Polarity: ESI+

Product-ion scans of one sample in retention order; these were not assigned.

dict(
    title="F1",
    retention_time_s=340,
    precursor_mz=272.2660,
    peakList=[(71.0879, 87), (86.0639, 58), (87.0465, 44), (133.0664, 85), (212.2440, 377), (213.2441, 47), (214.2479, 32), (230.2560, 1000), (231.2574, 242), (254.2587, 45)]
)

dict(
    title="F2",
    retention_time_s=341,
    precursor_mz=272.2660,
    peakList=[(86.0588, 39), (87.0504, 32), (131.9302, 42), (132.9123, 35), (181.0915, 39), (198.9422, 33), (212.2440, 307), (230.2557, 1000), (231.2553, 100), (255.2561, 56)]
)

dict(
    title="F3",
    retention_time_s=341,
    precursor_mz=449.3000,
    peakList=[(127.0443, 102), (136.0671, 36), (156.0851, 34), (161.1039, 23), (186.0315, 21), (215.0975, 63), (337.1738, 52), (337.2047, 36), (350.8226, 29), (449.2950, 1000)]
)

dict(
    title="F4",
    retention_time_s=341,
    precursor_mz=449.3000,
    peakList=[(111.0445, 59), (139.0772, 47), (142.0646, 42), (203.0634, 147), (246.3031, 29), (326.9923, 74), (337.1711, 55), (366.8289, 35), (414.3193, 50), (449.2973, 1000)]
)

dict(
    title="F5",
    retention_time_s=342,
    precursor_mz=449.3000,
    peakList=[(86.1060, 43), (127.0448, 39), (133.1050, 40), (160.1285, 60), (186.0982, 46), (231.9848, 111), (259.1691, 83), (333.1888, 40), (337.1671, 67), (449.2951, 1000)]
)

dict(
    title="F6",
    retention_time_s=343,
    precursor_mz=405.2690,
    peakList=[(107.0508, 50), (142.0726, 50), (155.0767, 50), (158.1083, 46), (254.2115, 53), (258.9086, 110), (282.0820, 41), (293.1407, 41), (320.8629, 42), (405.2712, 1000)]
)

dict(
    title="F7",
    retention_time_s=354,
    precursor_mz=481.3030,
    peakList=[(67.0583, 61), (69.0737, 65), (71.0906, 148), (81.0745, 113), (97.1044, 74), (267.2972, 66), (286.2822, 65), (310.3170, 161), (341.3111, 267), (481.3046, 1000)]
)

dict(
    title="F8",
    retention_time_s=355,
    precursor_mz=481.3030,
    peakList=[(81.0727, 182), (83.0896, 131), (95.0920, 213), (97.1067, 111), (193.2132, 198), (198.0560, 158), (257.1890, 105), (341.3134, 212), (407.8028, 118), (481.2989, 1000)]
)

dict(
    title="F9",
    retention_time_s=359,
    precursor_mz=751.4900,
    peakList=[(83.0867, 34), (230.1667, 14), (300.2372, 13), (305.0844, 23), (351.1869, 14), (357.1554, 22), (480.0125, 15), (550.4222, 13), (717.7423, 21), (751.4912, 1000)]
)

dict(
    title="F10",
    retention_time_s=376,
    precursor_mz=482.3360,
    peakList=[(81.0775, 188), (85.1054, 171), (95.0900, 169), (97.1044, 104), (137.1398, 105), (155.0173, 153), (310.3171, 459), (311.3041, 92), (341.3132, 1000), (342.3189, 271)]
)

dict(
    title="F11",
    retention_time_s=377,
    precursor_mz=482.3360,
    peakList=[(85.1040, 54), (95.0881, 375), (97.1060, 56), (98.9902, 66), (109.1062, 56), (310.3191, 708), (311.3170, 56), (341.3101, 1000), (342.3222, 175), (343.3275, 52)]
)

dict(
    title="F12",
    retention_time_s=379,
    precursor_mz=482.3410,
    peakList=[(71.0887, 156), (81.0751, 82), (95.0891, 146), (97.1102, 88), (98.9913, 60), (111.1228, 66), (310.3174, 84), (311.3219, 225), (341.3135, 1000), (342.3194, 322)]
)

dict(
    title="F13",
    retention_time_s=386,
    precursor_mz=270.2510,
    peakList=[(70.0699, 129), (83.0496, 53), (88.0800, 1000), (89.0858, 137), (91.0592, 61), (95.0911, 89), (148.0871, 111), (163.1243, 91), (163.8902, 55), (193.1073, 61)]
)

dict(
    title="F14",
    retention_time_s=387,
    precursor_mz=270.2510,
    peakList=[(80.0557, 104), (81.0785, 67), (88.0794, 1000), (101.0613, 91), (117.9583, 67), (142.0726, 67), (145.0229, 99), (150.9264, 77), (157.1069, 119), (163.9087, 99)]
)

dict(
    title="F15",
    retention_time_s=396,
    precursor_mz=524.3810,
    peakList=[(71.0773, 41), (79.0592, 41), (86.1005, 261), (98.9887, 47), (104.1098, 346), (125.0056, 185), (166.0709, 78), (167.0708, 38), (184.0799, 1000), (376.3281, 69)]
)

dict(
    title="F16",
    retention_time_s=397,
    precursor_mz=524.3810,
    peakList=[(86.0997, 309), (98.9843, 50), (104.1107, 567), (104.9266, 41), (125.0051, 240), (137.0116, 54), (166.0699, 173), (184.0783, 1000), (185.0860, 81), (204.0818, 41)]
)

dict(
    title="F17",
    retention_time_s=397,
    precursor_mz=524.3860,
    peakList=[(86.0998, 229), (104.1101, 468), (125.0055, 299), (166.0715, 31), (184.0786, 1000), (185.0814, 69), (185.1165, 23), (253.1201, 33)]
)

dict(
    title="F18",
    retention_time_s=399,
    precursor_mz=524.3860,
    peakList=[(71.0751, 20), (86.0993, 218), (104.1110, 548), (125.0042, 254), (166.0686, 47), (184.0789, 1000), (185.0840, 50)]
)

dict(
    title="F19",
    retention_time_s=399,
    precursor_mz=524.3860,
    peakList=[(86.1006, 364), (98.9888, 40), (104.1112, 498), (105.1141, 54), (125.0039, 262), (166.0709, 36), (184.0795, 1000), (185.0832, 68)]
)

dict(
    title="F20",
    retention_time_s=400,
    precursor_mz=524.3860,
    peakList=[(86.0992, 218), (98.9885, 27), (104.1102, 417), (105.1169, 24), (125.0037, 236), (166.0700, 46), (184.0789, 1000), (185.0833, 34)]
)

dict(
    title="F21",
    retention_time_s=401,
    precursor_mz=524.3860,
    peakList=[(71.0761, 26), (86.1011, 236), (87.1047, 35), (98.9885, 25), (104.1111, 574), (125.0037, 207), (166.0679, 53), (184.0788, 1000), (185.0812, 52), (341.3093, 47)]
)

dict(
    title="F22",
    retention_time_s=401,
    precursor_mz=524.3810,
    peakList=[(86.0997, 231), (98.9854, 29), (104.1110, 460), (105.1148, 23), (125.0053, 223), (166.0665, 50), (184.0788, 1000), (185.0833, 56)]
)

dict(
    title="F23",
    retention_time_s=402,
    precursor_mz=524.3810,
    peakList=[(86.1006, 212), (98.9914, 28), (104.1106, 496), (125.0028, 183), (166.0697, 45), (184.0786, 1000), (185.0816, 43)]
)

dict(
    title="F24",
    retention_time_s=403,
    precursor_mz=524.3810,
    peakList=[(86.0995, 245), (87.0998, 23), (98.9867, 28), (104.1107, 529), (125.0042, 277), (166.0681, 47), (184.0788, 1000), (185.0802, 56), (341.3169, 25)]
)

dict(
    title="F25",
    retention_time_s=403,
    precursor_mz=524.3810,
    peakList=[(86.0990, 217), (104.1109, 485), (105.1133, 27), (125.0052, 199), (166.0668, 54), (184.0783, 1000), (185.0824, 44), (341.3073, 27)]
)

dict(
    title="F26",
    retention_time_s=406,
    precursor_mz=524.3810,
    peakList=[(86.1007, 204), (98.9786, 23), (104.1108, 434), (125.0040, 171), (166.0699, 57), (184.0789, 1000), (185.0788, 29), (341.3109, 23), (506.3680, 30)]
)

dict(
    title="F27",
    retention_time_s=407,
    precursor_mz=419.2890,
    peakList=[(99.0032, 61), (111.0486, 45), (149.0577, 159), (152.0482, 63), (253.0518, 57), (261.1054, 45), (294.1463, 49), (336.8953, 67), (376.3145, 59), (419.2921, 1000)]
)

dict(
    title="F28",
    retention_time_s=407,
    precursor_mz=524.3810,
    peakList=[(86.1002, 374), (98.9882, 55), (104.1100, 612), (105.1148, 31), (125.0041, 331), (153.0034, 34), (163.0170, 40), (166.0685, 43), (184.0793, 1000), (185.0797, 61)]
)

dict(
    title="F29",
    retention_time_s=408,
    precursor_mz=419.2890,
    peakList=[(81.0689, 56), (110.0674, 61), (142.0693, 139), (157.0853, 68), (158.1179, 134), (221.0643, 59), (293.1417, 85), (333.1928, 73), (364.2969, 61), (419.2835, 1000)]
)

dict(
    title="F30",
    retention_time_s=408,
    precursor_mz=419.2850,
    peakList=[(112.0532, 66), (139.0692, 75), (142.0633, 119), (143.0826, 63), (147.0642, 73), (187.0751, 56), (333.1730, 88), (374.3035, 71), (377.3348, 73), (419.2853, 1000)]
)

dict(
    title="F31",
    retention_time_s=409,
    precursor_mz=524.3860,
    peakList=[(81.0733, 37), (86.0989, 142), (104.1110, 609), (125.0046, 240), (163.0217, 34), (166.0681, 77), (184.0781, 1000), (185.0807, 40)]
)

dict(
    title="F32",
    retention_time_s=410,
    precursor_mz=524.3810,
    peakList=[(86.0990, 234), (87.1045, 50), (95.0871, 26), (104.1108, 633), (125.0051, 233), (166.0675, 74), (184.0788, 1000), (184.1087, 65), (185.0827, 43), (341.3134, 38)]
)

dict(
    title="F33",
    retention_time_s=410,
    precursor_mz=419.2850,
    peakList=[(86.0955, 50), (142.0615, 128), (203.1177, 62), (211.0985, 51), (242.1532, 83), (293.1535, 67), (329.2064, 59), (334.1697, 66), (400.3061, 87), (419.2884, 1000)]
)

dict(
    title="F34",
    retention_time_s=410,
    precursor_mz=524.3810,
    peakList=[(86.1003, 209), (95.0906, 34), (98.9879, 62), (104.1102, 590), (125.0035, 218), (166.0695, 47), (184.0789, 1000), (185.0845, 65), (465.1701, 41)]
)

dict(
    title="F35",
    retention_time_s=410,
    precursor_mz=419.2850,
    peakList=[(91.0541, 76), (91.0610, 77), (171.0727, 103), (184.9484, 108), (237.1324, 72), (293.1386, 259), (374.3074, 91), (375.3004, 84), (380.2646, 65), (419.2826, 1000)]
)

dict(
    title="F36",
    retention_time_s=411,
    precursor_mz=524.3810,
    peakList=[(86.1003, 349), (104.1110, 574), (105.1159, 40), (125.0045, 272), (166.0750, 57), (181.0311, 40), (184.0791, 1000), (185.0790, 31), (186.0813, 24)]
)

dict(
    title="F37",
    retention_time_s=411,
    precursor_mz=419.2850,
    peakList=[(88.0282, 33), (91.0577, 395), (92.0642, 35), (142.0665, 81), (155.0717, 37), (172.0728, 37), (184.9525, 65), (293.1424, 71), (374.3140, 57), (419.2898, 1000)]
)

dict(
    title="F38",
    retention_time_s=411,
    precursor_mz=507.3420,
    peakList=[(155.0701, 25), (207.0852, 36), (218.1574, 28), (227.1349, 65), (287.1573, 43), (338.3419, 76), (381.1896, 25), (421.2210, 127), (465.3018, 20), (507.3390, 1000)]
)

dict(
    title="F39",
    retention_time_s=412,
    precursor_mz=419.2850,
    peakList=[(83.0114, 53), (91.0578, 1000), (121.0166, 49), (155.0725, 50), (171.0718, 95), (184.9487, 277), (256.0315, 63), (266.0963, 48), (388.2377, 49), (419.2883, 1000)]
)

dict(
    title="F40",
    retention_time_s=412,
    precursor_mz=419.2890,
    peakList=[(91.0583, 1000), (142.0653, 74), (184.9545, 189), (186.9731, 52), (293.1454, 67), (294.1397, 41), (374.3076, 31), (376.3264, 35), (380.0577, 49), (419.2832, 622)]
)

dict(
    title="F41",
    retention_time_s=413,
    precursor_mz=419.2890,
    peakList=[(65.0447, 24), (91.0576, 1000), (92.0615, 82), (121.0167, 35), (171.0693, 73), (184.9551, 117), (243.0193, 31), (293.1502, 53), (333.1700, 33), (419.2864, 528)]
)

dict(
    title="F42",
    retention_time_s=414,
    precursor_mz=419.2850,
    peakList=[(91.0582, 1000), (121.0161, 35), (142.0724, 57), (184.9523, 154), (193.0998, 39), (293.1390, 68), (294.1418, 28), (333.1761, 34), (419.2861, 632)]
)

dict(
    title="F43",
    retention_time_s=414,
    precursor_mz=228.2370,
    peakList=[(72.0464, 250), (98.9855, 71), (100.0803, 74), (102.0961, 120), (116.1099, 364), (131.1263, 68), (144.1487, 101), (150.9306, 94), (186.1841, 63), (228.2387, 1000)]
)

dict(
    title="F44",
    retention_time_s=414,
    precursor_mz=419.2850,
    peakList=[(91.0581, 1000), (121.0169, 53), (142.0653, 32), (184.9540, 176), (185.9521, 41), (256.0281, 43), (277.0166, 38), (293.1395, 35), (333.1733, 101), (419.2874, 775)]
)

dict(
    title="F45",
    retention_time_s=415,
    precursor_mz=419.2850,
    peakList=[(91.0582, 853), (92.0634, 31), (121.0127, 40), (142.0650, 52), (184.9548, 151), (185.9567, 41), (202.9623, 30), (293.1451, 70), (333.1725, 75), (419.2869, 1000)]
)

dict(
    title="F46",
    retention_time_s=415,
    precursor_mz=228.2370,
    peakList=[(71.0899, 137), (72.0503, 107), (87.0715, 89), (91.0597, 102), (100.0798, 112), (102.0940, 406), (105.9482, 276), (108.0303, 102), (116.1079, 112), (228.2392, 1000)]
)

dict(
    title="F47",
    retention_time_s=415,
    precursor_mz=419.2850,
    peakList=[(91.0582, 889), (92.0614, 38), (121.0163, 49), (155.0720, 40), (181.1054, 39), (184.9524, 133), (256.0266, 33), (293.1384, 87), (333.1685, 29), (419.2854, 1000)]
)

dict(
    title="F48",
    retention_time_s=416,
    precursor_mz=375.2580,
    peakList=[(127.0417, 108), (145.0803, 38), (149.0290, 89), (222.0967, 38), (223.1082, 50), (249.1194, 68), (315.2744, 44), (333.8322, 49), (356.8737, 46), (375.2606, 1000)]
)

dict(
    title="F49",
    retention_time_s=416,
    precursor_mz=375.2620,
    peakList=[(86.0978, 63), (107.0741, 51), (185.1042, 120), (210.2365, 67), (249.1126, 208), (278.8576, 57), (289.1428, 102), (332.1214, 49), (348.2327, 49), (375.2587, 1000)]
)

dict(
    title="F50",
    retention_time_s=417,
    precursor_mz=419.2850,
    peakList=[(83.0151, 13), (91.0582, 227), (112.0546, 30), (142.0612, 20), (155.0737, 27), (171.0696, 20), (184.9529, 36), (293.1433, 112), (333.1617, 94), (419.2867, 1000)]
)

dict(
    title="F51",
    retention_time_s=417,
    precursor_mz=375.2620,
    peakList=[(64.0365, 93), (127.0405, 47), (147.0522, 182), (149.0243, 51), (171.0854, 222), (249.1175, 93), (289.0933, 69), (307.3071, 102), (338.8643, 47), (375.2574, 1000)]
)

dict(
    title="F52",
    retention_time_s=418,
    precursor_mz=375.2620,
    peakList=[(106.9767, 52), (111.0545, 28), (127.0431, 26), (136.9322, 29), (159.0439, 134), (249.1047, 26), (331.7492, 30), (358.8735, 90), (369.6932, 25), (375.2616, 1000)]
)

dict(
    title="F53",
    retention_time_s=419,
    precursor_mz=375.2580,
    peakList=[(98.0406, 28), (127.0465, 15), (149.0303, 13), (165.9199, 17), (178.0892, 13), (186.0928, 16), (208.1245, 13), (249.1209, 144), (250.1189, 31), (375.2613, 1000)]
)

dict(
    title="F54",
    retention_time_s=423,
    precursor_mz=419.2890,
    peakList=[(83.0177, 44), (111.0418, 66), (155.0708, 50), (172.0708, 27), (277.1017, 113), (292.1346, 44), (293.1389, 110), (331.1785, 44), (376.3339, 28), (419.2848, 1000)]
)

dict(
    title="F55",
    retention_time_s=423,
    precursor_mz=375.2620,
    peakList=[(88.0807, 47), (91.0626, 43), (150.0477, 62), (184.0804, 71), (187.0738, 62), (225.1047, 99), (248.1109, 75), (249.1148, 206), (344.7915, 71), (375.2624, 1000)]
)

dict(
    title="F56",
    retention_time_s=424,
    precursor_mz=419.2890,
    peakList=[(91.0592, 69), (112.0510, 33), (140.1118, 25), (142.0597, 27), (279.1889, 25), (292.1356, 35), (374.2964, 83), (374.3211, 50), (376.3533, 30), (419.2850, 1000)]
)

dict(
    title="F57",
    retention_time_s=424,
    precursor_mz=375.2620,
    peakList=[(84.0464, 47), (136.0730, 47), (155.0648, 47), (157.0689, 85), (233.0861, 51), (236.8193, 76), (249.1182, 98), (250.1333, 79), (289.1582, 100), (375.2595, 1000)]
)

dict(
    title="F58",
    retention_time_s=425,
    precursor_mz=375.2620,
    peakList=[(82.0760, 71), (86.0995, 297), (111.0934, 81), (125.1051, 128), (127.0398, 81), (236.2489, 91), (249.1142, 175), (303.1560, 157), (332.0018, 84), (375.2601, 1000)]
)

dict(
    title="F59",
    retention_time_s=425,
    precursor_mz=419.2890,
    peakList=[(91.0587, 127), (111.0446, 56), (118.0707, 65), (196.0423, 60), (235.0977, 78), (286.2119, 60), (292.1253, 82), (293.1402, 224), (333.1596, 80), (419.2897, 1000)]
)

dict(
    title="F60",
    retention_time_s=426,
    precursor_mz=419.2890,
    peakList=[(91.0613, 150), (98.0394, 78), (111.0455, 103), (121.1112, 68), (131.0886, 113), (184.9560, 105), (294.1511, 85), (319.1139, 72), (374.3072, 62), (419.2856, 1000)]
)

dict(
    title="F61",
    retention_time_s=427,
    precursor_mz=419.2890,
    peakList=[(91.0584, 57), (142.0645, 88), (147.1155, 70), (154.0838, 51), (253.1715, 97), (262.1328, 55), (280.8602, 59), (282.2457, 48), (374.3101, 147), (419.2921, 1000)]
)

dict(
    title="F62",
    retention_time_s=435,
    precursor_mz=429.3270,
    peakList=[(97.0713, 46), (110.1064, 38), (128.1191, 70), (134.0496, 36), (142.1277, 49), (203.0748, 57), (213.2433, 43), (261.1332, 73), (286.1437, 52), (429.3273, 1000)]
)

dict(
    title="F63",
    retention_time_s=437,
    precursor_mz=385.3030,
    peakList=[(120.0870, 107), (128.0635, 55), (131.0911, 124), (145.1090, 51), (173.1366, 410), (212.8750, 51), (305.1592, 48), (345.2177, 61), (358.2861, 50), (385.3004, 1000)]
)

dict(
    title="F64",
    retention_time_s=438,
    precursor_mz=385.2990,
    peakList=[(79.0553, 67), (135.1191, 152), (173.1388, 227), (182.1249, 97), (185.1377, 207), (255.1169, 71), (270.8749, 79), (298.8041, 79), (357.1529, 95), (385.3039, 1000)]
)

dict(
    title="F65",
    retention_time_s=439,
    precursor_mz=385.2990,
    peakList=[(81.0717, 226), (98.0648, 255), (117.0738, 216), (120.0853, 294), (131.0949, 265), (159.1185, 343), (174.1400, 1000), (241.8900, 226), (256.2341, 314), (289.8433, 412)]
)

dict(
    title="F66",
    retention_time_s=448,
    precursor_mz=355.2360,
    peakList=[(91.0599, 216), (119.0889, 261), (121.0681, 144), (135.0487, 155), (137.0999, 188), (147.0478, 131), (161.1024, 129), (175.0815, 513), (177.1339, 579), (191.1110, 1000)]
)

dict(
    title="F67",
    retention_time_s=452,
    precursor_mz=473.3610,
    peakList=[(109.1058, 41), (142.9364, 117), (159.8902, 39), (177.1121, 37), (299.1011, 31), (311.8164, 77), (332.8049, 32), (414.8545, 31), (458.4299, 34), (473.3571, 1000)]
)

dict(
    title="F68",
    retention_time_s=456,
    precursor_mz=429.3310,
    peakList=[(67.0572, 35), (93.0699, 19), (98.9875, 19), (120.9885, 19), (138.9895, 40), (285.0417, 39), (330.8181, 105), (339.0801, 21), (391.3064, 30), (429.3295, 1000)]
)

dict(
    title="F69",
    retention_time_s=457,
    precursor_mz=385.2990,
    peakList=[(67.0562, 60), (98.9871, 57), (129.0726, 71), (184.0736, 67), (199.1930, 71), (260.1543, 76), (276.9520, 101), (287.8618, 62), (289.8509, 62), (385.3018, 1000)]
)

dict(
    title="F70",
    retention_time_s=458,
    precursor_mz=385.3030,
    peakList=[(177.0913, 29), (205.8844, 112), (216.8761, 30), (232.1566, 36), (258.9052, 71), (287.8578, 30), (288.1982, 35), (288.8560, 55), (300.2628, 31), (385.2986, 1000)]
)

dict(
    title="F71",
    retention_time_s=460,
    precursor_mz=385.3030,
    peakList=[(83.0794, 48), (95.0929, 175), (100.0837, 51), (121.1121, 72), (245.1161, 57), (253.2267, 50), (293.2338, 46), (305.8649, 48), (369.1289, 57), (385.3042, 1000)]
)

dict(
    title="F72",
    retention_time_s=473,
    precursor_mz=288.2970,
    peakList=[(70.0687, 52), (70.0744, 71), (88.0829, 58), (91.0591, 1000), (102.0990, 54), (106.0894, 151), (138.9511, 58), (148.0665, 58), (182.9296, 71), (219.1204, 80)]
)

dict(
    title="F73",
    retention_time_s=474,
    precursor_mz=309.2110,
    peakList=[(79.0522, 98), (95.0896, 47), (116.0581, 151), (119.9113, 42), (129.9587, 87), (209.8813, 1000), (210.8851, 120), (227.8930, 207), (249.9152, 68), (250.8968, 62)]
)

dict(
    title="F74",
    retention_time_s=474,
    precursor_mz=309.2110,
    peakList=[(135.0511, 52), (197.1360, 33), (198.0598, 33), (209.8785, 1000), (210.8833, 248), (211.8802, 109), (227.8925, 173), (229.8979, 89), (229.9070, 30), (270.9185, 70)]
)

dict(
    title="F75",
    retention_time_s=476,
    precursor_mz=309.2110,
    peakList=[(112.0874, 62), (133.0374, 40), (134.0171, 45), (198.9368, 61), (209.8806, 1000), (210.8770, 107), (210.8908, 85), (211.8641, 112), (227.8850, 112), (228.8732, 118)]
)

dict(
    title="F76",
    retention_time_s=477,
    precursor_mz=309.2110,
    peakList=[(159.1008, 55), (208.8842, 63), (209.8770, 1000), (210.8854, 312), (211.8772, 67), (211.8877, 115), (227.8785, 57), (227.8939, 222), (228.8900, 101), (247.7370, 128)]
)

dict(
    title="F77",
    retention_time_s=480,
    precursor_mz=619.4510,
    peakList=[(150.0194, 11), (240.2352, 25), (282.2936, 12), (286.1194, 13), (294.8601, 18), (341.2712, 12), (364.2206, 13), (380.1951, 12), (417.2250, 13), (619.4496, 1000)]
)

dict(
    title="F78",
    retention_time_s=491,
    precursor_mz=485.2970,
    peakList=[(91.0585, 498), (92.0648, 42), (104.0630, 36), (105.0741, 131), (111.0819, 26), (133.1054, 1000), (134.1094, 50), (147.0872, 55), (149.1007, 35)]
)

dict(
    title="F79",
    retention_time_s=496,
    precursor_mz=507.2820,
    peakList=[(107.0913, 57), (121.1058, 105), (141.0759, 59), (149.0572, 55), (165.1704, 55), (244.9390, 76), (265.1587, 52), (270.0897, 52), (494.2395, 55), (507.2824, 1000)]
)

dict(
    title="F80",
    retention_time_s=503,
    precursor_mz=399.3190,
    peakList=[(72.0502, 59), (85.1045, 53), (124.0809, 53), (125.0058, 226), (138.9079, 59), (261.1054, 50), (299.0374, 213), (357.1935, 112), (391.8918, 112), (399.3143, 1000)]
)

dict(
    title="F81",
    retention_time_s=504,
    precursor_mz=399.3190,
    peakList=[(69.0712, 58), (88.0784, 64), (105.0744, 50), (125.0953, 85), (147.0641, 48), (264.2816, 56), (283.2658, 102), (296.2919, 52), (298.8467, 94), (399.3196, 1000)]
)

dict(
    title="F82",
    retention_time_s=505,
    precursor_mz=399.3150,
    peakList=[(85.1113, 32), (86.0986, 39), (93.0699, 35), (111.0790, 63), (133.0274, 34), (149.1384, 111), (184.0777, 48), (217.1136, 34), (298.0974, 49), (399.3174, 1000)]
)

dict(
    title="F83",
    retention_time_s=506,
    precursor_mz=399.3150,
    peakList=[(77.0319, 31), (107.0920, 150), (125.0073, 33), (126.0063, 33), (192.0775, 31), (217.7532, 38), (235.1462, 97), (268.1502, 54), (271.1377, 32), (399.3139, 1000)]
)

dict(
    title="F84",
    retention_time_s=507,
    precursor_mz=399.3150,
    peakList=[(82.0649, 39), (82.0786, 43), (83.0502, 43), (84.0505, 43), (179.0790, 48), (184.0778, 53), (184.0896, 43), (184.2037, 45), (264.2891, 71), (399.3192, 1000)]
)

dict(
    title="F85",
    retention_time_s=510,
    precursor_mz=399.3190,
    peakList=[(89.0263, 62), (95.0875, 64), (142.1310, 50), (159.0879, 91), (160.1183, 89), (173.1198, 36), (184.0743, 104), (187.0770, 37), (250.2597, 26), (399.3172, 1000)]
)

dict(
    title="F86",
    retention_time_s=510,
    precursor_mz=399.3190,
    peakList=[(93.0789, 35), (100.0815, 46), (105.0744, 38), (107.0931, 38), (134.1065, 79), (155.0967, 164), (167.0874, 44), (210.8822, 36), (253.2630, 79), (399.3164, 1000)]
)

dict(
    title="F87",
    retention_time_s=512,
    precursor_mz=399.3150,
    peakList=[(85.1034, 66), (86.1017, 269), (107.0871, 115), (111.1322, 102), (123.0835, 115), (125.0016, 102), (248.9319, 115), (264.2597, 63), (288.2762, 68), (399.3167, 1000)]
)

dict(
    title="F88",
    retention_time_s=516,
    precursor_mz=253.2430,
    peakList=[(98.0642, 1000), (99.0673, 118), (104.9517, 54), (124.1208, 68), (133.0187, 76), (137.0916, 101), (145.1025, 62), (167.0773, 56), (173.0885, 56), (174.0187, 60)]
)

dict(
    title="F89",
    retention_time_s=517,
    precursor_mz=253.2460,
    peakList=[(81.0753, 51), (98.0624, 1000), (98.0939, 69), (99.0655, 89), (129.0660, 140), (171.9004, 49), (195.1051, 136), (200.9025, 65), (219.0114, 87), (219.9114, 65)]
)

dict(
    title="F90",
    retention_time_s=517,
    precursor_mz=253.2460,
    peakList=[(98.0561, 352), (98.0643, 1000), (99.0674, 202), (110.1021, 75), (151.0333, 63), (154.0495, 63), (181.0652, 77), (200.9140, 164), (209.1157, 63), (234.1091, 63)]
)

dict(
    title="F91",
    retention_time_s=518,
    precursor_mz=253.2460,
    peakList=[(71.0886, 70), (95.0912, 61), (98.0648, 1000), (99.0712, 116), (124.1204, 67), (135.0961, 49), (143.0950, 49), (170.9816, 54), (205.1129, 160), (238.9289, 47)]
)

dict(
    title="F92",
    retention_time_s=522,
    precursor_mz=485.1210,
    peakList=[(132.0558, 200), (158.0632, 121), (167.9556, 79), (169.0787, 90), (227.9622, 65), (252.1895, 144), (299.1139, 76), (304.0975, 82), (438.2404, 161), (485.1236, 1000)]
)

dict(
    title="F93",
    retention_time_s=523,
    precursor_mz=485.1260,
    peakList=[(145.1142, 156), (146.9816, 156), (176.9293, 117), (189.0934, 152), (329.1430, 144), (340.1150, 128), (379.3427, 136), (408.7999, 128), (420.9427, 121), (485.1196, 1000)]
)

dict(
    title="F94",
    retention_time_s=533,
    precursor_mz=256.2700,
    peakList=[(72.0831, 87), (74.0643, 158), (86.0615, 80), (88.0808, 1000), (102.0984, 342), (107.0847, 99), (116.1065, 220), (117.0751, 92), (130.1230, 87), (173.0962, 73)]
)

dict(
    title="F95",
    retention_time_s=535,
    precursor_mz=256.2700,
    peakList=[(69.0716, 169), (74.0629, 126), (83.0541, 95), (83.0922, 162), (87.1073, 67), (88.0790, 1000), (93.0723, 99), (102.0940, 572), (103.0939, 86), (116.1105, 274)]
)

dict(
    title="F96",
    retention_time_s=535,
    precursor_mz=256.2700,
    peakList=[(102.0942, 651), (116.1131, 71), (118.9270, 57), (130.1216, 150), (134.0750, 59), (136.1212, 242), (155.0626, 57), (184.0304, 169), (200.9132, 110), (256.2694, 1000)]
)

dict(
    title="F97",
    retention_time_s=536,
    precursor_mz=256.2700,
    peakList=[(71.0516, 127), (74.0660, 77), (88.0796, 1000), (93.0753, 110), (95.0898, 85), (97.0702, 140), (102.0958, 275), (103.0988, 140), (158.1562, 113), (256.2692, 602)]
)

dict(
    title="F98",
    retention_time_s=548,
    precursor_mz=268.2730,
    peakList=[(83.0915, 22), (86.1000, 948), (87.1052, 39), (98.0975, 35), (112.0823, 57), (140.1116, 27), (142.1255, 46), (156.1471, 33), (170.1546, 117), (268.2698, 1000)]
)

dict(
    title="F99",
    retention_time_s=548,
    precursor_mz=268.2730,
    peakList=[(84.0828, 68), (86.0998, 1000), (87.1034, 24), (140.1089, 36), (268.2716, 958)]
)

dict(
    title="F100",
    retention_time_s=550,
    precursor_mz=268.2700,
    peakList=[(81.0728, 22), (84.0812, 56), (86.1004, 808), (87.1014, 47), (112.0788, 19), (140.1125, 26), (142.1270, 32), (156.1463, 23), (268.2723, 1000)]
)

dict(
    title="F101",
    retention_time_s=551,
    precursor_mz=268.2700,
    peakList=[(69.0734, 20), (81.0736, 20), (84.0869, 24), (86.1002, 845), (87.1028, 65), (112.0767, 22), (142.1291, 24), (156.1436, 54), (268.2709, 1000)]
)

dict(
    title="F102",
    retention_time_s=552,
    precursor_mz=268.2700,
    peakList=[(86.1001, 948), (87.1063, 47), (112.0811, 36), (140.1104, 39), (142.1259, 32), (143.1324, 26), (145.0658, 23), (158.1523, 30), (263.1519, 26), (268.2715, 1000)]
)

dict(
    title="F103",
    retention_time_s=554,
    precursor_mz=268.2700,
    peakList=[(74.0631, 34), (83.0521, 39), (83.0912, 45), (86.1011, 696), (87.1021, 37), (102.0961, 58), (140.1108, 92), (159.1198, 43), (207.0908, 65), (268.2703, 1000)]
)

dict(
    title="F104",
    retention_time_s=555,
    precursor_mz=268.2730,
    peakList=[(86.0999, 1000), (87.1080, 123), (95.0931, 117), (102.0939, 151), (103.9553, 82), (129.0716, 101), (140.1087, 189), (142.0818, 92), (153.8606, 110), (172.0891, 85)]
)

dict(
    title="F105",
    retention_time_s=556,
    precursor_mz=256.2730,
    peakList=[(72.0483, 146), (81.0715, 86), (100.0798, 111), (102.0958, 105), (116.1119, 225), (157.9326, 100), (160.0890, 84), (170.0797, 66), (206.0348, 148), (256.2716, 1000)]
)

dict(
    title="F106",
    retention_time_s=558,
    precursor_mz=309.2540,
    peakList=[(79.0560, 239), (105.0750, 219), (118.0840, 248), (123.0902, 138), (135.0478, 382), (146.0841, 138), (161.1023, 1000), (162.1059, 256), (165.1333, 188), (209.8884, 254)]
)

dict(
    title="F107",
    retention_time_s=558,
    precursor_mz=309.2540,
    peakList=[(79.0603, 285), (91.0595, 485), (95.0880, 268), (105.0714, 416), (107.0519, 250), (107.0930, 247), (109.0702, 264), (135.0495, 695), (135.1186, 241), (161.1004, 1000)]
)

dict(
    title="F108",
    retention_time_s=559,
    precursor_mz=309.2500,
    peakList=[(81.0726, 231), (91.0590, 203), (93.0734, 169), (95.0868, 177), (107.0909, 250), (135.0486, 949), (161.1003, 1000), (165.1318, 366), (209.8816, 348), (227.8856, 165)]
)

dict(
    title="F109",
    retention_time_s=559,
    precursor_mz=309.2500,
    peakList=[(81.0741, 109), (91.0584, 211), (93.0749, 218), (95.0885, 163), (107.0871, 122), (135.0472, 407), (146.0790, 99), (161.1010, 1000), (177.0583, 91), (209.8790, 313)]
)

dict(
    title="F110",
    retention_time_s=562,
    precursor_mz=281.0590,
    peakList=[(69.0723, 532), (79.0575, 765), (81.0732, 503), (83.0903, 523), (93.0730, 1000), (95.0934, 441), (97.0657, 424), (107.0910, 302), (109.1058, 525), (111.0815, 343)]
)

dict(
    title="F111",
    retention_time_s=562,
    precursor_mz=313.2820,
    peakList=[(71.0879, 216), (88.0804, 557), (93.0769, 294), (95.0911, 281), (207.0341, 170), (248.9942, 525), (249.9971, 301), (254.0552, 206), (265.0243, 1000), (267.0010, 277)]
)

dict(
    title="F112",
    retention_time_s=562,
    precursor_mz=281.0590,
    peakList=[(69.0733, 663), (81.0723, 557), (83.0891, 1000), (93.0746, 511), (95.0926, 533), (97.0686, 405), (97.1037, 796), (107.0896, 688), (111.0847, 487), (121.1062, 796)]
)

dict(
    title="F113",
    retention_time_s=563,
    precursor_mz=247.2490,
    peakList=[(79.0566, 168), (83.0614, 109), (107.0715, 211), (107.0915, 145), (124.0907, 1000), (125.0892, 225), (148.0902, 195), (149.9118, 115), (191.0053, 156), (192.9853, 113)]
)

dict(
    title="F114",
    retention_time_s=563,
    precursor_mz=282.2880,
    peakList=[(69.0740, 771), (79.0581, 492), (81.0730, 423), (83.0894, 1000), (93.0741, 646), (95.0892, 717), (97.0687, 385), (97.1046, 465), (107.0900, 343), (111.0850, 372)]
)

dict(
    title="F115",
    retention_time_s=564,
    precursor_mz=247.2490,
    peakList=[(79.0564, 250), (93.0732, 329), (107.0915, 145), (124.0897, 1000), (132.9053, 124), (177.0747, 167), (191.0099, 510), (192.9887, 126), (193.0736, 202), (209.0260, 109)]
)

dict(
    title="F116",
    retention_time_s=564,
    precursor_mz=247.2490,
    peakList=[(79.0569, 117), (91.0535, 236), (93.0743, 420), (95.0832, 148), (124.0906, 1000), (125.0880, 177), (135.1183, 92), (148.0917, 242), (207.0510, 111), (219.1136, 73)]
)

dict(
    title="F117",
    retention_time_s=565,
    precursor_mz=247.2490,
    peakList=[(79.0579, 138), (84.0692, 113), (91.0596, 232), (93.0743, 323), (95.0853, 203), (109.1048, 90), (124.0895, 1000), (125.0921, 118), (191.0092, 98), (208.0829, 231)]
)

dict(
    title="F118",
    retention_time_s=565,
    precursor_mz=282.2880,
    peakList=[(107.0905, 1000), (109.1045, 223), (111.0838, 339), (114.0960, 270), (121.1032, 933), (123.1177, 213), (135.1213, 501), (139.1177, 272), (149.1377, 254), (240.2741, 596)]
)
